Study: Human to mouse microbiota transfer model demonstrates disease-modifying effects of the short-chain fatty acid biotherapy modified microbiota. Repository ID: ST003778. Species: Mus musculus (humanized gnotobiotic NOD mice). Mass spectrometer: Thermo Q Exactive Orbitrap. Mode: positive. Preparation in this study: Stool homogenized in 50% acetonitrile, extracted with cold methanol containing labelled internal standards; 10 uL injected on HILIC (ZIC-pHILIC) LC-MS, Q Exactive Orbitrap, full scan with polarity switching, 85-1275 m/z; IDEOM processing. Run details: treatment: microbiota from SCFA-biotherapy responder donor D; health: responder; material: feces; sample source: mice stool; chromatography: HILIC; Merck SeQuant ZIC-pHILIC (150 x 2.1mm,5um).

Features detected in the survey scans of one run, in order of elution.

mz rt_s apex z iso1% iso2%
217.1066 830 1.0e6 - - -
187.1083 831 1.8e6 - - -
250.0927 831 1.3e6 - - -
121.0687 831 1.2e6 - - -
340.1511 831 1.1e6 - - -
90.0551 832 4.5e6 - - -
277.1035 832 1.7e6 - - -
242.1337 832 1.4e6 - - -
316.1505 832 4.9e6 - - -
173.0927 832 2.3e6 - - -
308.1544 832 1.4e6 - - -
307.1218 832 1.2e6 - - -
148.0972 833 3.6e6 - - -
192.0871 833 2.7e6 - - -
282.1200 833 1.5e6 - - -
309.1815 833 1.1e6 - - -
230.1135 834 5.3e6 1 9 -
132.1022 834 4.7e6 - - -
227.1396 834 2.4e6 - - -
294.1062 834 2.3e6 - - -
178.1080 834 2.0e6 - - -
403.1952 834 2.0e6 - - -
329.1306 834 1.7e6 - - -
342.1394 834 1.5e6 - - -
362.1387 834 1.3e6 - - -
288.1067 835 3.6e6 - - -
274.1881 835 3.1e6 1 14 -
283.1643 835 2.4e6 - - -
417.1989 837 4.3e6 - - -
313.1762 837 3.8e6 - - -
352.1721 837 1.5e6 - - -
191.1033 837 1.3e6 - - -
415.1722 837 1.1e6 - - -
533.2843 837 1.0e6 - - -
258.1334 838 2.4e6 - - -
257.1249 838 2.0e6 - - -
399.9628 838 1.3e6 - - -
250.1292 839 2.7e6 - - -
226.0827 839 2.0e6 - - -
205.0690 839 1.8e6 - - -
387.1887 839 1.5e6 - - -
229.0822 840 1.5e6 - - -
312.1556 841 1.3e6 - - -
373.1728 842 4.3e6 - - -
162.1129 842 2.1e6 - - -
368.1553 842 1.6e6 - - -
428.1979 842 1.6e6 - - -
300.1922 842 1.3e6 - - -
319.1627 842 1.5e6 - - -
261.1447 843 1.9e6 - - -
532.6145 843 1.7e6 3 86 -
278.0640 844 2.5e6 - - -
284.1601 844 1.5e6 - - -
387.1080 844 1.2e6 - - -
399.1892 844 1.2e6 - - -
192.0661 845 5.3e6 1 11 -
492.2263 845 3.4e6 2 53 -
416.2151 845 2.6e6 - - -
178.0716 845 2.1e6 - - -
208.6113 845 1.9e6 - - -
238.0717 846 3.9e6 - - -
246.1818 846 2.4e6 - - -
369.1883 846 1.7e6 - - -
399.7125 846 1.6e6 - - -
188.1036 846 1.5e6 - - -
210.0979 846 1.3e6 - - -
347.1811 846 1.1e6 - - -
227.0646 846 1.0e6 - - -
209.0928 847 4.6e6 - - -
246.1090 847 2.3e6 - - -
294.1668 847 1.4e6 - - -
400.2128 847 1.4e6 - - -
127.1232 847 1.1e6 - - -
233.0639 848 2.1e6 - - -
341.1023 848 1.6e6 - - -
382.1973 849 1.3e6 - - -
201.1240 849 1.2e6 - - -
289.1522 849 1.1e6 - - -
291.0957 849 1.1e6 - - -
353.1712 850 1.2e6 - - -
245.0758 850 1.1e6 - - -
236.1134 851 4.1e6 - - -
474.1740 851 2.0e6 - - -
261.1564 851 1.3e6 - - -
189.0877 851 1.2e6 - - -
188.0924 851 1.1e6 - - -
276.1925 852 4.2e6 1 17 -
241.1184 852 1.7e6 - - -
214.1192 852 1.0e6 - - -
313.1378 853 1.8e6 - - -
277.1400 853 4.4e6 - - -
263.1243 853 2.3e6 - - -
220.0822 853 2.0e6 - - -
271.1291 854 3.8e6 - - -
321.1295 854 2.4e6 - - -
426.1990 854 2.0e6 - - -
343.1499 854 1.2e6 - - -
401.1676 855 1.2e6 - - -
232.0822 856 2.4e6 - - -
254.1503 856 1.6e6 - - -
